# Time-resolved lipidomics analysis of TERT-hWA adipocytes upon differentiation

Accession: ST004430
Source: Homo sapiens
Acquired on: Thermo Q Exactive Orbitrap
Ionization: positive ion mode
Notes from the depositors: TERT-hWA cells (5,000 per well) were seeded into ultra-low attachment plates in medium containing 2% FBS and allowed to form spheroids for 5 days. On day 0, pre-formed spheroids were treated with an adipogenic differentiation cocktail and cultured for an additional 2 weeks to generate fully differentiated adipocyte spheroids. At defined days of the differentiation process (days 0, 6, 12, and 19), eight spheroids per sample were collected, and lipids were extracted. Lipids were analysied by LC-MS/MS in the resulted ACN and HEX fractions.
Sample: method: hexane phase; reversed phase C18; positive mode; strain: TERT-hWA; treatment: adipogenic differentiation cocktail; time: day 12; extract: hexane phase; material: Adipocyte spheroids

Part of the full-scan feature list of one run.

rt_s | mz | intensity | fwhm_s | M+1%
91 | 293.2108 | 3.2e4 | 64 | -
91 | 350.7496 | 2.6e4 | 66 | -
91 | 275.8587 | 1.6e4 | 37 | -
91 | 313.2741 | 1.6e4 | 32 | -
91 | 366.8072 | 1.4e4 | 24 | -
94 | 382.2594 | 3.3e5 | 11 | 20
94 | 354.2279 | 1.4e5 | 11 | -
94 | 325.2014 | 9.8e4 | 13 | -
94 | 338.7967 | 6.3e4 | 110 | -
94 | 310.2745 | 3.5e4 | 11 | -
94 | 428.3016 | 2.4e4 | 32 | -
94 | 352.7843 | 1.9e4 | 51 | -
94 | 307.1903 | 1.8e4 | 32 | -
94 | 334.7642 | 1.5e4 | 24 | -
97 | 358.2954 | 5.7e4 | 34 | -
97 | 289.1780 | 5.5e4 | 11 | -
97 | 378.3216 | 4.7e4 | 13 | -
97 | 340.2851 | 4.3e4 | 13 | -
97 | 368.3164 | 3.2e4 | 16 | -
97 | 573.4089 | 2.6e4 | 13 | -
97 | 330.1704 | 2.1e4 | 21 | -
97 | 328.8202 | 1.9e4 | 77 | -
97 | 382.8375 | 1.8e4 | 77 | -
97 | 324.2536 | 1.8e4 | 19 | -
99 | 335.1257 | 1.5e5 | 13 | -
99 | 551.3963 | 6.0e4 | 11 | 49
99 | 251.2006 | 5.8e4 | 13 | -
99 | 372.2750 | 5.2e4 | 24 | -
99 | 281.8430 | 1.6e4 | 37 | -
99 | 388.3426 | 1.3e4 | 27 | -
102 | 529.3832 | 7.8e4 | 16 | 55
102 | 314.3056 | 3.4e4 | 225 | -
102 | 286.2744 | 3.2e4 | 227 | -
102 | 290.1349 | 2.6e4 | 219 | -
102 | 448.3199 | 2.6e4 | 11 | -
105 | 485.3569 | 1.8e5 | 16 | 57
105 | 507.3699 | 1.3e5 | 13 | 61
105 | 269.2111 | 9.0e4 | 16 | -
105 | 384.2384 | 5.3e4 | 11 | -
105 | 326.8233 | 2.1e4 | 77 | -
105 | 321.2425 | 1.6e4 | 19 | -
107 | 463.3435 | 2.6e5 | 16 | 50
107 | 441.2871 | 1.2e5 | 11 | -
107 | 492.3174 | 1.0e5 | 11 | -
107 | 908.6531 | 5.7e4 | 13 | 41
107 | 289.2162 | 3.5e4 | 24 | -
107 | 430.3171 | 3.3e4 | 29 | -
107 | 952.6794 | 3.2e4 | 11 | -
107 | 790.5530 | 2.4e4 | 11 | -
107 | 402.3584 | 2.3e4 | 56 | -
107 | 532.3848 | 2.0e4 | 13 | -
107 | 332.2585 | 1.9e4 | 26 | -
107 | 315.2728 | 1.9e4 | 16 | -
107 | 276.8054 | 1.5e4 | 29 | -
110 | 304.2637 | 3.2e5 | 11 | 26
110 | 441.3303 | 3.0e5 | 13 | 54
110 | 317.1153 | 1.3e5 | 11 | -
110 | 330.2194 | 9.8e4 | 16 | -
110 | 864.6267 | 9.4e4 | 16 | 50
110 | 352.2485 | 7.6e4 | 11 | -
110 | 265.1439 | 5.5e4 | 11 | -
110 | 368.2929 | 5.4e4 | 11 | -
110 | 380.2802 | 5.4e4 | 13 | -
110 | 310.2017 | 5.3e4 | 13 | -
110 | 284.8378 | 3.9e4 | 131 | -
110 | 746.5272 | 3.4e4 | 16 | -
110 | 354.2644 | 3.2e4 | 29 | -
110 | 491.3744 | 3.0e4 | 11 | -
110 | 481.3572 | 2.6e4 | 139 | -
110 | 378.9298 | 2.5e4 | 160 | -
110 | 270.8617 | 2.2e4 | 83 | -
110 | 257.2115 | 1.7e4 | 16 | -
110 | 377.3266 | 1.6e4 | 32 | -
110 | 406.8363 | 1.3e4 | 19 | -
113 | 259.1908 | 3.8e5 | 11 | -
113 | 406.2805 | 3.7e5 | 21 | 23
113 | 304.2487 | 3.3e5 | 13 | 14
113 | 419.3171 | 2.7e5 | 16 | 55
113 | 820.6002 | 1.9e5 | 16 | 49
113 | 658.4746 | 8.0e4 | 16 | 40
113 | 281.1732 | 7.2e4 | 11 | -
113 | 702.5007 | 6.3e4 | 16 | 44
113 | 336.8518 | 3.2e4 | 144 | -
113 | 356.9478 | 2.7e4 | 104 | -
113 | 285.9642 | 2.4e4 | 77 | -
115 | 444.3094 | 2.0e5 | 11 | -
115 | 273.1851 | 1.1e5 | 11 | -
115 | 397.3041 | 7.5e4 | 11 | -
115 | 336.1956 | 5.8e4 | 19 | -
115 | 318.2431 | 5.0e4 | 16 | -
115 | 268.8648 | 2.6e4 | 149 | -
115 | 440.3595 | 2.0e4 | 13 | -
118 | 386.2906 | 1.5e5 | 13 | -
118 | 614.4482 | 1.0e5 | 16 | 52
118 | 488.3589 | 3.3e4 | 27 | -
118 | 316.9391 | 3.2e4 | 222 | -
118 | 396.3328 | 2.4e4 | 16 | -
118 | 513.3228 | 1.6e4 | 32 | -
121 | 570.4223 | 1.7e5 | 16 | 30
121 | 400.3068 | 4.5e4 | 21 | -
121 | 277.2163 | 4.2e4 | 13 | -
121 | 275.2373 | 3.4e4 | 21 | -
121 | 810.5585 | 2.9e4 | 11 | -
121 | 296.8629 | 2.7e4 | 139 | -
121 | 338.3055 | 2.6e4 | 32 | -
121 | 372.3110 | 2.5e4 | 19 | -
121 | 404.8204 | 2.1e4 | 158 | -
121 | 394.2593 | 1.6e4 | 11 | -
123 | 526.3959 | 1.9e5 | 19 | 28
123 | 766.5316 | 5.0e4 | 13 | -
123 | 444.3324 | 3.8e4 | 21 | -
123 | 310.2380 | 3.0e4 | 16 | -
123 | 280.8905 | 3.0e4 | 174 | -
123 | 286.8342 | 2.2e4 | 112 | -
123 | 309.2835 | 2.0e4 | 45 | -
123 | 354.8219 | 1.8e4 | 128 | -
123 | 338.2691 | 1.7e4 | 11 | -
123 | 336.2383 | 1.5e4 | 21 | -
126 | 482.3695 | 2.6e5 | 19 | 26
126 | 722.5058 | 7.5e4 | 16 | -
126 | 322.2954 | 6.8e4 | 40 | -
126 | 672.5267 | 2.7e4 | 16 | -
126 | 432.2810 | 2.0e4 | 27 | -
126 | 476.3073 | 1.9e4 | 21 | -
126 | 510.4007 | 1.8e4 | 13 | -
126 | 358.7810 | 1.8e4 | 59 | -
126 | 472.8264 | 1.7e4 | 21 | -
129 | 438.3431 | 2.8e5 | 16 | 23
129 | 299.1773 | 2.5e5 | 11 | 21
129 | 678.4794 | 1.6e5 | 13 | 38
129 | 434.1703 | 1.6e5 | 27 | 34
129 | 316.2039 | 1.4e5 | 11 | -
129 | 390.2854 | 8.9e4 | 13 | -
129 | 284.2223 | 5.9e4 | 13 | -
129 | 362.2539 | 4.7e4 | 11 | -
129 | 406.1388 | 3.7e4 | 21 | -
129 | 367.2097 | 3.3e4 | 19 | -
129 | 411.0943 | 2.8e4 | 29 | -
129 | 560.3805 | 2.0e4 | 11 | -
129 | 298.2743 | 2.0e4 | 30 | -
129 | 360.2383 | 1.6e4 | 16 | -
129 | 746.5625 | 1.4e4 | 11 | -
131 | 634.4532 | 2.9e5 | 16 | 37
131 | 368.2798 | 1.6e5 | 13 | -
131 | 340.2486 | 1.2e5 | 13 | -
131 | 389.1122 | 1.0e5 | 32 | 29
131 | 374.2902 | 7.8e4 | 11 | -
131 | 329.2113 | 6.6e4 | 8 | -
131 | 261.2427 | 6.3e4 | 22 | -
131 | 267.1598 | 5.4e4 | 24 | -
131 | 466.3745 | 5.3e4 | 19 | -
131 | 297.0828 | 3.9e4 | 16 | -
131 | 516.3539 | 2.6e4 | 16 | -
131 | 364.3055 | 2.0e4 | 24 | -
131 | 322.8115 | 1.9e4 | 45 | -
134 | 394.3168 | 2.4e5 | 19 | 21
134 | 422.3481 | 1.2e5 | 19 | 23
134 | 432.1964 | 6.9e4 | 11 | -
134 | 278.2692 | 4.1e4 | 51 | -
134 | 294.8784 | 2.7e4 | 128 | -
134 | 376.2845 | 2.6e4 | 19 | -
134 | 542.4271 | 2.2e4 | 11 | -
134 | 565.3540 | 1.7e4 | 27 | -
134 | 394.8110 | 1.7e4 | 51 | -
137 | 350.2904 | 8.2e4 | 19 | -
137 | 325.2368 | 5.2e4 | 11 | -
139 | 403.2331 | 3.9e5 | 11 | -
139 | 425.2149 | 1.9e5 | 11 | -
139 | 378.3217 | 1.8e5 | 19 | -
139 | 480.3538 | 9.4e4 | 208 | -
139 | 278.8936 | 8.9e4 | 211 | -
139 | 498.4004 | 3.3e4 | 19 | -
139 | 485.3577 | 2.7e4 | 19 | -
139 | 454.3283 | 2.3e4 | 53 | -
139 | 258.2432 | 2.0e4 | 80 | -
139 | 508.8577 | 1.7e4 | 24 | -
139 | 344.7928 | 1.6e4 | 53 | -
142 | 452.3950 | 3.2e5 | 22 | 26
142 | 530.4056 | 1.4e5 | 16 | 32
142 | 628.4633 | 6.6e4 | 11 | -
142 | 429.3191 | 6.6e4 | 16 | -
142 | 334.2953 | 4.4e4 | 30 | -
142 | 407.3371 | 3.4e4 | 13 | -
142 | 507.3300 | 3.3e4 | 11 | -
142 | 318.2640 | 3.2e4 | 11 | -
142 | 338.8490 | 2.6e4 | 99 | -
142 | 367.2482 | 2.2e4 | 16 | -
142 | 323.0556 | 1.8e4 | 70 | -
142 | 329.3609 | 1.6e4 | 13 | -
142 | 274.2743 | 1.6e4 | 38 | -
145 | 323.2217 | 7.6e4 | 19 | -
145 | 378.2854 | 5.4e4 | 16 | -
145 | 307.1906 | 4.9e4 | 22 | -
145 | 369.2640 | 4.5e4 | 11 | -
145 | 454.3744 | 2.9e4 | 24 | -
145 | 410.3481 | 2.8e4 | 27 | -
145 | 404.8391 | 2.6e4 | 139 | -
145 | 300.8224 | 2.4e4 | 126 | -
145 | 283.2263 | 2.2e4 | 110 | -
145 | 267.2320 | 2.0e4 | 51 | -
145 | 293.2476 | 2.0e4 | 43 | -
145 | 441.8317 | 1.9e4 | 11 | -
145 | 275.2005 | 1.8e4 | 35 | -
145 | 537.1665 | 1.7e4 | 19 | -
145 | 350.2541 | 1.6e4 | 46 | -
147 | 363.3106 | 3.1e5 | 14 | 19
147 | 584.4377 | 1.2e5 | 14 | -
147 | 463.3034 | 4.7e4 | 14 | -
147 | 385.2927 | 4.1e4 | 11 | -
147 | 441.3213 | 3.2e4 | 11 | -
147 | 629.3702 | 2.2e4 | 142 | -
147 | 457.2778 | 2.0e4 | 35 | -
147 | 283.8400 | 1.9e4 | 62 | -
147 | 364.8508 | 1.3e4 | 19 | -
150 | 368.2799 | 2.7e5 | 14 | 21
150 | 397.2949 | 1.4e5 | 16 | 28
150 | 419.2773 | 6.1e4 | 16 | -
150 | 309.2044 | 5.6e4 | 24 | -
150 | 776.5736 | 4.8e4 | 19 | -
150 | 348.2747 | 2.4e4 | 35 | -
150 | 543.3413 | 2.3e4 | 35 | -
150 | 271.1538 | 2.3e4 | 11 | -
150 | 271.1697 | 1.9e4 | 38 | -
153 | 319.2846 | 2.5e5 | 19 | 22
153 | 340.2486 | 2.2e5 | 16 | 19
153 | 308.2223 | 1.6e5 | 8 | -
153 | 540.4116 | 1.4e5 | 14 | 33
153 | 294.8661 | 8.0e4 | 241 | -
153 | 311.2215 | 6.1e4 | 8 | -
153 | 341.2665 | 4.4e4 | 14 | -
153 | 291.2318 | 3.3e4 | 16 | -
153 | 336.2384 | 1.8e4 | 59 | -
153 | 275.1242 | 1.4e4 | 16 | -
156 | 496.3852 | 2.0e5 | 13 | 33
156 | 732.5477 | 7.6e4 | 19 | 35
156 | 375.2508 | 7.1e4 | 19 | -
156 | 265.1804 | 5.4e4 | 19 | -
156 | 306.2644 | 4.5e4 | 11 | -
156 | 353.2687 | 4.3e4 | 16 | -
156 | 352.8247 | 3.0e4 | 171 | -
156 | 406.8364 | 2.3e4 | 78 | -
156 | 442.3372 | 2.1e4 | 14 | -
158 | 354.3007 | 2.3e5 | 16 | 23
158 | 360.2300 | 2.1e5 | 11 | -
158 | 326.2693 | 1.8e5 | 16 | 20
158 | 331.2245 | 1.2e5 | 16 | 22
158 | 688.5216 | 1.1e5 | 16 | 36
158 | 560.4168 | 3.4e4 | 11 | -
158 | 352.2486 | 3.3e4 | 22 | -
158 | 406.7847 | 3.1e4 | 168 | -
158 | 259.1233 | 2.7e4 | 168 | -
158 | 434.8529 | 1.7e4 | 62 | -
161 | 287.2219 | 1.1e5 | 30 | -
161 | 486.3437 | 6.2e4 | 11 | -
161 | 342.3006 | 5.8e4 | 262 | -
161 | 702.5372 | 4.0e4 | 220 | -
161 | 526.3972 | 2.8e4 | 14 | -
161 | 565.3542 | 1.7e4 | 43 | -
164 | 452.3586 | 2.6e5 | 11 | 21
164 | 644.4953 | 1.8e5 | 13 | 32
164 | 299.2221 | 5.6e4 | 11 | -
164 | 516.3903 | 4.7e4 | 19 | -
164 | 366.2642 | 2.6e4 | 86 | -
164 | 298.2457 | 1.9e4 | 24 | -
164 | 360.2090 | 1.8e4 | 27 | -
164 | 329.3248 | 1.6e4 | 19 | -
166 | 600.4691 | 2.6e5 | 16 | 30
166 | 658.5111 | 6.5e4 | 199 | -
166 | 472.3642 | 5.9e4 | 21 | -
166 | 482.3704 | 4.5e4 | 16 | -
169 | 442.3172 | 6.4e4 | 11 | -
169 | 428.3378 | 5.4e4 | 24 | -
169 | 438.3439 | 4.0e4 | 19 | -
169 | 470.3501 | 2.1e4 | 16 | -
172 | 556.4429 | 3.8e5 | 13 | 26
172 | 408.3326 | 2.8e5 | 13 | 21
172 | 408.2304 | 2.4e5 | 199 | -
172 | 436.3639 | 5.4e4 | 13 | -
172 | 554.4272 | 3.4e4 | 11 | -
172 | 380.1990 | 2.3e4 | 77 | -
172 | 378.3005 | 2.3e4 | 13 | -
172 | 302.2693 | 2.1e4 | 40 | -
172 | 368.8099 | 1.9e4 | 78 | -
172 | 287.2007 | 1.6e4 | 80 | -
172 | 456.3685 | 1.5e4 | 13 | -
172 | 340.2122 | 1.5e4 | 13 | -
174 | 388.2711 | 9.6e4 | 8 | -
174 | 321.2425 | 7.1e4 | 11 | -
174 | 412.3425 | 6.6e4 | 13 | -
174 | 384.3113 | 6.1e4 | 16 | -
174 | 394.3175 | 3.9e4 | 19 | -
177 | 648.4689 | 7.6e4 | 11 | -
177 | 398.2908 | 6.4e4 | 13 | -
177 | 426.3227 | 3.4e4 | 16 | -
177 | 368.2651 | 1.9e4 | 29 | -
177 | 394.2963 | 1.8e4 | 56 | -
180 | 364.3060 | 2.7e5 | 13 | -
180 | 392.3374 | 7.3e4 | 13 | -
180 | 571.4618 | 6.9e4 | 128 | -
180 | 544.3853 | 5.6e4 | 11 | -
180 | 511.1869 | 2.9e4 | 16 | -
180 | 352.2334 | 2.7e4 | 166 | -
180 | 348.8777 | 1.9e4 | 32 | -
182 | 414.3221 | 3.7e5 | 13 | 24
182 | 604.4428 | 1.7e5 | 11 | 40
182 | 430.3169 | 1.0e5 | 11 | -
182 | 323.2217 | 1.0e5 | 11 | -
182 | 386.2908 | 9.0e4 | 13 | -
182 | 416.3017 | 2.9e4 | 19 | -
182 | 454.3286 | 1.7e4 | 35 | -
182 | 451.3255 | 1.5e4 | 40 | -
185 | 508.1894 | 3.3e5 | 22 | 40
185 | 480.1580 | 2.0e5 | 22 | 41
185 | 306.2430 | 9.8e4 | 14 | 27
185 | 466.3746 | 7.3e4 | 14 | -
185 | 500.3591 | 6.7e4 | 14 | -
185 | 407.3361 | 2.5e4 | 11 | -
185 | 321.2063 | 2.0e4 | 29 | -
185 | 346.2956 | 2.0e4 | 16 | -
185 | 267.2320 | 1.8e4 | 29 | -
185 | 264.8527 | 1.5e4 | 51 | -
188 | 560.4167 | 2.6e5 | 13 | 35
188 | 463.1314 | 1.4e5 | 22 | 44
188 | 378.8389 | 2.0e4 | 107 | -
190 | 363.3108 | 1.2e5 | 16 | -
190 | 320.2799 | 1.2e5 | 13 | -
190 | 329.2453 | 1.1e5 | 13 | -
190 | 348.3111 | 8.7e4 | 13 | -
190 | 289.2528 | 5.9e4 | 11 | -
190 | 530.3695 | 5.1e4 | 13 | -
190 | 303.2533 | 4.0e4 | 13 | -
190 | 485.1134 | 3.5e4 | 19 | -
190 | 313.2141 | 3.1e4 | 22 | -
190 | 297.0828 | 2.1e4 | 19 | -
193 | 334.3318 | 2.6e5 | 59 | -
193 | 336.2905 | 4.8e4 | 16 | -
193 | 273.2212 | 3.2e4 | 43 | -
193 | 540.4129 | 2.9e4 | 19 | -
193 | 342.3371 | 2.5e4 | 91 | -
193 | 261.1099 | 2.1e4 | 86 | -
193 | 543.3412 | 2.0e4 | 45 | -
196 | 516.3905 | 3.3e5 | 13 | 32
196 | 319.2847 | 2.5e5 | 16 | 17
196 | 456.3328 | 9.3e4 | 11 | -
196 | 422.3483 | 8.0e4 | 16 | -
196 | 341.2669 | 2.9e4 | 16 | -
199 | 404.3014 | 1.0e5 | 8 | -
199 | 365.3461 | 9.6e4 | 16 | -
199 | 376.2699 | 8.6e4 | 8 | -
199 | 432.3692 | 3.2e4 | 21 | -
201 | 335.3352 | 6.1e4 | 75 | -
201 | 356.3164 | 3.6e4 | 32 | -
201 | 401.4106 | 2.1e4 | 94 | -
204 | 292.2850 | 3.7e5 | 19 | 15
204 | 306.3006 | 2.2e5 | 59 | 19
204 | 289.2741 | 1.8e5 | 72 | 19
204 | 418.3172 | 1.1e5 | 13 | -
204 | 311.2562 | 7.7e4 | 72 | -
204 | 390.2858 | 7.5e4 | 8 | -
204 | 285.3348 | 3.1e4 | 166 | -
204 | 298.2452 | 2.7e4 | 13 | -
204 | 291.1954 | 2.1e4 | 11 | -
204 | 436.7979 | 1.7e4 | 26 | -
204 | 283.2263 | 1.6e4 | 27 | -
204 | 427.2463 | 1.5e4 | 16 | -
206 | 420.3327 | 2.7e5 | 11 | -
206 | 448.3643 | 1.1e5 | 8 | -
206 | 412.3064 | 9.2e4 | 13 | -
206 | 378.3218 | 9.2e4 | 13 | -
206 | 500.3955 | 8.5e4 | 11 | -
206 | 390.3007 | 5.6e4 | 19 | -
206 | 371.1017 | 5.3e4 | 21 | -
206 | 466.4111 | 3.9e4 | 109 | -
206 | 350.3059 | 3.4e4 | 11 | -
206 | 372.3478 | 1.8e4 | 40 | -
206 | 271.1155 | 1.6e4 | 40 | -
209 | 429.2625 | 6.3e4 | 43 | -
209 | 492.3328 | 6.2e4 | 13 | -
209 | 446.3485 | 4.5e4 | 11 | -
209 | 453.3416 | 2.3e4 | 121 | -
209 | 318.2430 | 2.0e4 | 48 | -
209 | 340.2122 | 1.9e4 | 37 | -
212 | 286.9075 | 3.1e4 | 64 | -
212 | 746.5627 | 2.1e4 | 86 | -
212 | 422.8094 | 1.9e4 | 56 | -
212 | 306.2642 | 1.7e4 | 27 | -
212 | 513.3228 | 1.6e4 | 27 | -
212 | 304.1759 | 1.6e4 | 21 | -
214 | 332.2798 | 3.3e5 | 13 | 22
214 | 337.2352 | 2.3e5 | 11 | -
214 | 456.2304 | 9.9e4 | 117 | 26
214 | 333.3002 | 9.3e4 | 78 | -
214 | 682.3641 | 5.9e4 | 120 | -
214 | 346.2955 | 3.0e4 | 16 | -
214 | 299.3506 | 2.2e4 | 104 | -
214 | 362.2171 | 1.9e4 | 21 | -
214 | 324.2749 | 1.8e4 | 37 | -
217 | 456.3689 | 8.7e4 | 13 | -
217 | 368.2801 | 6.0e4 | 13 | -
217 | 335.2217 | 5.8e4 | 24 | -
